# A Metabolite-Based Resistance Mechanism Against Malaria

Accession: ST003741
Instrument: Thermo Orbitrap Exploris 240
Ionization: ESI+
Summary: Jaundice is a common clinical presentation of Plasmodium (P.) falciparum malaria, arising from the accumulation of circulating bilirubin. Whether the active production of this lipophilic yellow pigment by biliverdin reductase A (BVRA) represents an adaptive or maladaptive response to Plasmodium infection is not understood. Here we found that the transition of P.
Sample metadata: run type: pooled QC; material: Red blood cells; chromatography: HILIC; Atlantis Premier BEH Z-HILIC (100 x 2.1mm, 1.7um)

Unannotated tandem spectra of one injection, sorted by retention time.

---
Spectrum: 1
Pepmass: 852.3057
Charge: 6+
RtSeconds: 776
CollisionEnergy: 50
peakList:
  741.5679: 1000
  787.2197: 964
  718.4086: 849

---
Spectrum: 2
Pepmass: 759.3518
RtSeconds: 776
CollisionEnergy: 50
peakList:
  110.0713: 1000
  84.0807: 989
  86.0963: 802
  120.0805: 747
  556.1964: 512
  236.0054: 503

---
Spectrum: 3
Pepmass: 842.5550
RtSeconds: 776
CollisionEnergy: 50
peakList:
  110.0712: 1000
  129.1031: 287
  633.0195: 206
  180.2030: 187
  163.0747: 180

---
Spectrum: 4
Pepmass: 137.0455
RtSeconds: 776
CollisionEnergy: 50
peakList:
  137.0458: 1000
  55.3929: 100

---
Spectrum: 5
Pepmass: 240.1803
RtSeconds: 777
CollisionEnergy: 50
peakList:
  95.0772: 1000
  176.5572: 975
  205.5970: 903
  106.3164: 881
  69.4342: 829
  149.1441: 818
  82.1800: 763

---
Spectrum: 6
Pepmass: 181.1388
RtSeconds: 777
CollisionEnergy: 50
peakList:
  74.0785: 1000
  61.0590: 375
  181.1383: 319
  121.0876: 273
  135.1146: 124
  76.0939: 88
  176.8396: 77
  126.1690: 75
  44.0166: 70

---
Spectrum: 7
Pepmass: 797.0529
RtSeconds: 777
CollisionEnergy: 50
peakList:
  767.4355: 1000
  797.0576: 996
  706.2006: 723

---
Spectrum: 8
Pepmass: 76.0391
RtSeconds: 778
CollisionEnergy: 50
peakList:
  45.8045: 1000
  63.1635: 855
  50.8480: 828
  54.8082: 805

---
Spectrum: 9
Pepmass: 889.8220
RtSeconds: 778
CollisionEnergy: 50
peakList:
  110.0713: 1000
  120.0806: 361
  756.3788: 313
  129.1026: 292
  441.9940: 271

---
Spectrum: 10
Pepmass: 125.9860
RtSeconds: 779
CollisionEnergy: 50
peakList:
  108.0446: 1000
  84.9597: 575
  45.8242: 321
  42.3352: 315

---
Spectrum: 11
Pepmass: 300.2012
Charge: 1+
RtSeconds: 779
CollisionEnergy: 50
peakList:
  228.4252: 1000
  61.0963: 786
  63.3544: 773
  83.0908: 736
  84.1173: 721

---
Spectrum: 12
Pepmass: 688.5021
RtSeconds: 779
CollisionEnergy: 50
peakList:
  477.3011: 1000
  94.4542: 778
  73.1779: 746

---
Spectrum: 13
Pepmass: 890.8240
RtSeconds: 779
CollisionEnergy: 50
peakList:
  767.4496: 1000
  654.3528: 828

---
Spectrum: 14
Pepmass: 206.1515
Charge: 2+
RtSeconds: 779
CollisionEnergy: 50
peakList:
  206.1525: 1000
  84.0807: 337
  70.0655: 279
  282.5705: 278
  85.7658: 267
  60.1465: 259
  371.6078: 255
  88.2351: 251

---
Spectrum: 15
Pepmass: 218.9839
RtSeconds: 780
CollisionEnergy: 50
peakList:
  154.9413: 1000
  94.6186: 889
  139.8099: 840
  62.1028: 814
  109.7288: 790
  172.6229: 786
  172.9535: 735
  162.4744: 729
  114.1988: 708

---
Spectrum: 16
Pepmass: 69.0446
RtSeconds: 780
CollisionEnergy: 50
peakList:
  69.0447: 1000
  40.2504: 149
  56.6163: 145
  55.5927: 143

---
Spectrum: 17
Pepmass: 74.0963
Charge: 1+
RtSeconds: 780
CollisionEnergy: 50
peakList:
  74.0964: 1000
  46.0651: 98

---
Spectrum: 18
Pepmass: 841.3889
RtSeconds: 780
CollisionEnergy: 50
peakList:
  640.2742: 1000
  767.4462: 925

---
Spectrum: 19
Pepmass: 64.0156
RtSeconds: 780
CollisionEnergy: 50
peakList:
  42.9376: 1000

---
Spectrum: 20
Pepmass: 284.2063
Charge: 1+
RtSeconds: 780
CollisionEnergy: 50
peakList:
  260.4216: 1000
  68.1101: 949
  64.4372: 947
  238.0674: 853
  82.3277: 834
  64.3426: 820

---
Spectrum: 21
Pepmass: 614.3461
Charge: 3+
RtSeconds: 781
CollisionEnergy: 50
peakList:
  912.5832: 1000
  1573.8196: 877
  245.9146: 771
  169.0958: 753

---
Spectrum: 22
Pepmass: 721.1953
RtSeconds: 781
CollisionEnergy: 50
peakList:
  110.0720: 1000
  412.0299: 725
  670.8475: 688
  529.4976: 674
  456.0111: 663
  367.3785: 641
  112.9901: 574

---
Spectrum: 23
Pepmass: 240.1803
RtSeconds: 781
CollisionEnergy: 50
peakList:
  55.9731: 1000
  210.9005: 992
  103.0802: 854
  85.8982: 809
  182.1827: 714

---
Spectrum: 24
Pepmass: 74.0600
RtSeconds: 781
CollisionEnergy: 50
peakList:
  46.0651: 1000
  74.0602: 83

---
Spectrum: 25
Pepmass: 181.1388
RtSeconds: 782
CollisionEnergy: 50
peakList:
  74.0785: 1000
  61.0590: 461
  181.1389: 354
  121.0874: 246
  135.1147: 119
  164.1132: 72
  76.0942: 43
  121.0774: 35
  117.1029: 27
  120.1027: 22
  46.9414: 20

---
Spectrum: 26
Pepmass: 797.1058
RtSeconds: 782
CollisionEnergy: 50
peakList:
  577.2751: 1000

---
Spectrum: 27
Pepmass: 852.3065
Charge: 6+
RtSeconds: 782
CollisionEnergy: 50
peakList:
  2943.1345: 1000
  815.9443: 982
  1467.8257: 888
  1416.7628: 874

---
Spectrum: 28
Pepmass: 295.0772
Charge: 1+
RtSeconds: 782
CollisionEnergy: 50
peakList:
  162.1617: 1000
  51.9975: 999
  228.4238: 983
  80.1450: 925

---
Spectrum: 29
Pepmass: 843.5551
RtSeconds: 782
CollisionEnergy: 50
peakList:
  110.0710: 1000
  129.1026: 361
  120.0811: 263
  273.1901: 258
  491.0034: 201

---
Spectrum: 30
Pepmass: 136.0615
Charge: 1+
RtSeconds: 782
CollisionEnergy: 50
peakList:
  136.0618: 1000
  64.3247: 65

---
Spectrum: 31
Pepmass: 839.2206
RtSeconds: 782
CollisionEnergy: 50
peakList:
  431.3550: 1000
  115.1421: 881
  164.8643: 780
  159.1530: 766

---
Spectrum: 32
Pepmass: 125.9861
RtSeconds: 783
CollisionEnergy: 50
peakList:
  108.0443: 1000
  80.0493: 466
  55.6596: 438
  42.2306: 426

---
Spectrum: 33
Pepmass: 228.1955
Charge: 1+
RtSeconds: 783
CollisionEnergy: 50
peakList:
  59.0960: 1000

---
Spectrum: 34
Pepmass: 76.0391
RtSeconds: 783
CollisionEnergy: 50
peakList:
  54.4565: 1000
  65.0089: 771
  69.3820: 736

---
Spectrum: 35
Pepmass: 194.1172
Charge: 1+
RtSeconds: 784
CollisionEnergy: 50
peakList:
  135.0441: 1000
  194.1173: 674
  58.0652: 284
  107.0493: 244
  101.9050: 69

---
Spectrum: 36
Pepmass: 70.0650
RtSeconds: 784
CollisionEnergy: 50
peakList:
  70.0651: 1000
  50.6693: 33

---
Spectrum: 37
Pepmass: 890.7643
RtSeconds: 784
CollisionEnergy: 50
peakList:
  654.3608: 1000
  767.4504: 717
  467.1833: 680
  415.2394: 578

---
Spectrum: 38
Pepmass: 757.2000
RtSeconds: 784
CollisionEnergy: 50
peakList:
  3741.1135: 1000
  818.7681: 925
  1026.2148: 869
  793.0522: 835

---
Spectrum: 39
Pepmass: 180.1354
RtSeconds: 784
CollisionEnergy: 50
peakList:
  73.0751: 1000
  61.0590: 572
  74.0786: 569
  180.1362: 295
  68.9356: 282
  48.0707: 208

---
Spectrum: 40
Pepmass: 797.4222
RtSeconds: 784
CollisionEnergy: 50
peakList:
  774.9659: 1000
  434.5558: 822
  452.0605: 802

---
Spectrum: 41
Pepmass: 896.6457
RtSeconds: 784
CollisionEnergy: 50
peakList:
  406.9767: 1000
  460.5658: 898

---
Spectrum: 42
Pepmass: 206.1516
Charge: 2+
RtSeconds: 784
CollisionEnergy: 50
peakList:
  206.1530: 1000
  58.0652: 436
  84.0809: 326
  215.1211: 297
  327.3289: 272
  88.3259: 252
  265.3130: 240
  52.7618: 239

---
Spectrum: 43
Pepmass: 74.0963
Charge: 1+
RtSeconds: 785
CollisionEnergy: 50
peakList:
  74.0963: 1000
  46.0650: 107

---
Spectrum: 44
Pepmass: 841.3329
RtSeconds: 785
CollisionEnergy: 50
peakList:
  654.3576: 1000
  524.2471: 757

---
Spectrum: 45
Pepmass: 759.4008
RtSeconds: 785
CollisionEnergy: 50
peakList:
  110.0716: 1000
  84.0809: 698
  292.0847: 503
  387.0893: 438

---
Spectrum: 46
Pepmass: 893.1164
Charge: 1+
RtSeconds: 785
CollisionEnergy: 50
peakList:
  110.0712: 1000
  120.0808: 258
  129.1025: 197

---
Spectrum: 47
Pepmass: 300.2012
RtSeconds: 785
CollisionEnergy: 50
peakList:
  71.5738: 1000
  133.0869: 884
  101.8445: 853
  216.3585: 773
  91.3707: 757
  59.2945: 717

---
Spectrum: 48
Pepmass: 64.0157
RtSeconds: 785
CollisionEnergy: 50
peakList:
  58.4181: 1000
  50.9279: 876
  56.2160: 873
  42.6170: 863
  59.4158: 853
  47.4118: 839
  41.7618: 820
  40.8643: 813
  60.2566: 801
  45.2421: 792
  41.7419: 791
  52.5011: 790
  48.5076: 778
  47.1985: 775

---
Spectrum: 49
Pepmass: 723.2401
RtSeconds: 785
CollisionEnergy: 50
peakList:
  318.3505: 1000
  444.2315: 954
  307.4540: 912

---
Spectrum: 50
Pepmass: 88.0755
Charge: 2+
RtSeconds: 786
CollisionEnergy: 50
peakList:
  88.0757: 1000
  70.0649: 623
  43.0179: 302
  69.6785: 104
  55.9884: 97
  125.2305: 89
  49.4981: 84

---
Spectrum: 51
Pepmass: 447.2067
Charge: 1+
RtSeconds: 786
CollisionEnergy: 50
peakList:
  228.4273: 1000
  175.1197: 837
  60.6553: 625
  158.0709: 613
  104.5452: 558
  174.6174: 557
  70.6318: 555
  176.3495: 497

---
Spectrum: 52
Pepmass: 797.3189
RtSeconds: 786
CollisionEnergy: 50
peakList:
  797.2104: 1000
  4739.1494: 956
  1092.6219: 921
  1037.5380: 890

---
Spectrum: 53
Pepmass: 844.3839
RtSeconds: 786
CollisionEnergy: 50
peakList:
  110.0713: 1000
  129.1031: 529
  120.0806: 378
  465.7328: 332
  335.2011: 318
  151.8568: 315
  104.8887: 311

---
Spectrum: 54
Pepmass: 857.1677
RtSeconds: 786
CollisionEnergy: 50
peakList:
  110.0717: 1000
  129.1024: 695
  453.0891: 608
  517.3675: 599
  176.2070: 569
  254.8004: 559
  438.3209: 545
  101.1391: 536

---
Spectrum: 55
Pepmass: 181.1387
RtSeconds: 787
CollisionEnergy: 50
peakList:
  74.0784: 1000
  61.0589: 390
  181.1388: 289
  121.0872: 229
  135.1141: 113
  164.1123: 61
  76.0942: 54
  117.1033: 26

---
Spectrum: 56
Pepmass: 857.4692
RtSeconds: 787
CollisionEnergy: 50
peakList:
  110.0715: 1000
  129.1023: 616
  189.7768: 350
  129.0902: 346

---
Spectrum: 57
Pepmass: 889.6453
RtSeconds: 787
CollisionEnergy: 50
peakList:
  110.0714: 1000
  228.4183: 655
  129.1027: 583
  365.5428: 442

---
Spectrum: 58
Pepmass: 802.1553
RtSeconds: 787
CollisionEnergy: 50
peakList:
  110.0715: 1000
  177.2286: 583
  84.0811: 557
  545.1340: 468

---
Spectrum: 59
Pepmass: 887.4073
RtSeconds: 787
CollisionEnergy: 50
peakList:
  228.4212: 1000
  110.0715: 969
  214.2216: 633
  472.6277: 621
  502.1071: 610
  110.5615: 604

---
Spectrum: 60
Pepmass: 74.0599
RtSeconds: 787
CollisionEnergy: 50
peakList:
  46.0651: 1000
  74.0599: 57

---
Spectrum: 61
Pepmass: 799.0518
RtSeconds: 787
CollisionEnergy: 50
peakList:
  110.0715: 1000
  84.0807: 695
  86.0960: 476
  199.1620: 227

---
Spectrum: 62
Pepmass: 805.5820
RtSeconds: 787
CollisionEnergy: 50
peakList:
  110.0719: 1000
  332.3906: 879
  551.3112: 820
  288.9810: 721
  116.0024: 708

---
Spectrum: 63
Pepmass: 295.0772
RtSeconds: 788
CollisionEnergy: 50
peakList:
  179.0909: 1000
  87.5198: 827
  109.2754: 737
  182.6968: 736
  81.1185: 714
  168.7037: 706
  127.7995: 702
  126.7654: 674
  53.8886: 649
  243.6993: 645
  150.5198: 613

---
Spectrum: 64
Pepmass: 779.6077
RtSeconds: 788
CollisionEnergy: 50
peakList:
  3895.3513: 1000
  3781.5264: 828
  4128.3125: 781
  1232.1317: 701

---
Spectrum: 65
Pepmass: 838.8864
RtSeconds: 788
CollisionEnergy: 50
peakList:
  228.4239: 1000
  331.8469: 664
  89.8110: 621
  109.6374: 602
  586.3865: 592
  126.9174: 591

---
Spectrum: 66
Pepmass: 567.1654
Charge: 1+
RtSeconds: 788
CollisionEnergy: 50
peakList:
  142.8672: 1000
  548.6503: 984
  194.1856: 964
  84.9167: 919

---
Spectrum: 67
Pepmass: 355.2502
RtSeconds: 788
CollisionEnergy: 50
peakList:
  195.3984: 1000
  232.8165: 882
  175.2064: 860
  57.1446: 849
  181.0486: 794

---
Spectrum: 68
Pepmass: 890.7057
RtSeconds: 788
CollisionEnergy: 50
peakList:
  767.4484: 1000
  883.2523: 812
  654.3633: 785
  400.1649: 700
  757.4027: 673

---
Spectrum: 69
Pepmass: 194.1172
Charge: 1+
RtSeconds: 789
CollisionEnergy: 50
peakList:
  135.0439: 1000
  194.1170: 575
  107.0492: 205
  58.0652: 192
  135.0139: 58

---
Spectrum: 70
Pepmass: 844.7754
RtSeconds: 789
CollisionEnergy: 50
peakList:
  110.0712: 1000
  722.3001: 567
  120.0807: 520
  206.7641: 466
  486.9558: 433

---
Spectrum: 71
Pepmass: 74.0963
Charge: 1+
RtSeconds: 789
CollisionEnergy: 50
peakList:
  74.0963: 1000
  46.0650: 106

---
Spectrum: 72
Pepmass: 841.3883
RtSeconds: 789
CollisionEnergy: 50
peakList:
  820.4621: 1000
  719.0273: 833
  464.7484: 782

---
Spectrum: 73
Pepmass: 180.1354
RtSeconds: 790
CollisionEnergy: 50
peakList:
  73.0751: 1000
  61.0589: 868
  74.0785: 753
  98.7121: 590
  62.2992: 562
  75.1295: 550

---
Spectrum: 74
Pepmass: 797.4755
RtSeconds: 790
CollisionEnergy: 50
peakList:
  767.4404: 1000
  755.9180: 917
  654.3616: 871
  450.2557: 850

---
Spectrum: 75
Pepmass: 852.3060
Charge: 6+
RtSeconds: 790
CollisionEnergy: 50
peakList:
  5073.8672: 1000
  3864.8638: 810
  4631.4688: 719
  803.4958: 542
  489.7278: 515

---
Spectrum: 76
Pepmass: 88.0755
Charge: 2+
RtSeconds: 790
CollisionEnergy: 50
peakList:
  88.0756: 1000
  70.0650: 458
  43.0179: 156
  147.6562: 96
  43.0541: 87
  71.0493: 80
  58.0490: 80
  49.0275: 79
  174.4406: 79
  61.8994: 78
  167.3470: 76

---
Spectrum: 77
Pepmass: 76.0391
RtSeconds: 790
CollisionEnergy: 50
peakList:
  76.0395: 1000
  40.0892: 625
  47.4348: 548
  70.2446: 522
  50.9059: 500

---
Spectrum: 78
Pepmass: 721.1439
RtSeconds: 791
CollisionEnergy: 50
peakList:
  110.0715: 1000
  84.0807: 687
  120.0807: 377
  86.0961: 341
  402.2376: 297
  423.4195: 271
  370.2516: 263
  490.5234: 262
  493.4555: 260

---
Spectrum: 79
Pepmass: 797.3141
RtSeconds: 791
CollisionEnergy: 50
peakList:
  633.3137: 1000
  441.0402: 810
  786.2823: 767

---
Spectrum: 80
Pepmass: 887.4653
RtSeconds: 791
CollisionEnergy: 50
peakList:
  622.2959: 1000
  145.2140: 944
  641.6313: 907
  107.5128: 820
  173.8522: 815
  158.5447: 809

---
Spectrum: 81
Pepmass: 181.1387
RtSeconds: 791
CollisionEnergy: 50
peakList:
  74.0785: 1000
  61.0589: 335
  181.1386: 232
  121.0872: 192
  135.1144: 109
  76.0942: 70
  164.1119: 51
  101.0939: 34

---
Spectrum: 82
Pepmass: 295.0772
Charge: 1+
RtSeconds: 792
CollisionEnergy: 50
peakList:
  74.4873: 1000
  182.8691: 903

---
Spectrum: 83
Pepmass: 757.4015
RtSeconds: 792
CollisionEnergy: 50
peakList:
  435.9515: 1000

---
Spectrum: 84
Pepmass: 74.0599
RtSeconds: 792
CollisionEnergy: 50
peakList:
  46.0650: 1000
  74.0601: 54

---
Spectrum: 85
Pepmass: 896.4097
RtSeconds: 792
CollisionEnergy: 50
peakList:
  687.0343: 1000

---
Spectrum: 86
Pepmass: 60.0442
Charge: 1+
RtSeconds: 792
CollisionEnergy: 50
peakList:
  60.0443: 1000
  43.0178: 360
  42.0338: 23

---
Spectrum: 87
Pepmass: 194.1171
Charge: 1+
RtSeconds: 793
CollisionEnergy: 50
peakList:
  135.0439: 1000
  194.1176: 597
  58.0650: 324
  107.0494: 196

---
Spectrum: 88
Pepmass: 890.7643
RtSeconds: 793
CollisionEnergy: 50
peakList:
  654.3596: 1000
  724.3867: 713
  767.4412: 659
  798.4209: 601
  771.6003: 553
  538.2353: 540
  408.4860: 471

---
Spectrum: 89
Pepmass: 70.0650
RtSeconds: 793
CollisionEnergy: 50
peakList:
  70.0651: 1000
  42.0336: 104

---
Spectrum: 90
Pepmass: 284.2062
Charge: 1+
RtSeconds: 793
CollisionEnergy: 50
peakList:
  53.5666: 1000
  51.7177: 943

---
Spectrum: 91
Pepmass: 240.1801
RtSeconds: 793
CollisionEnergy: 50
peakList:
  78.9770: 1000
  73.0281: 855
  199.9494: 738
  120.1396: 733
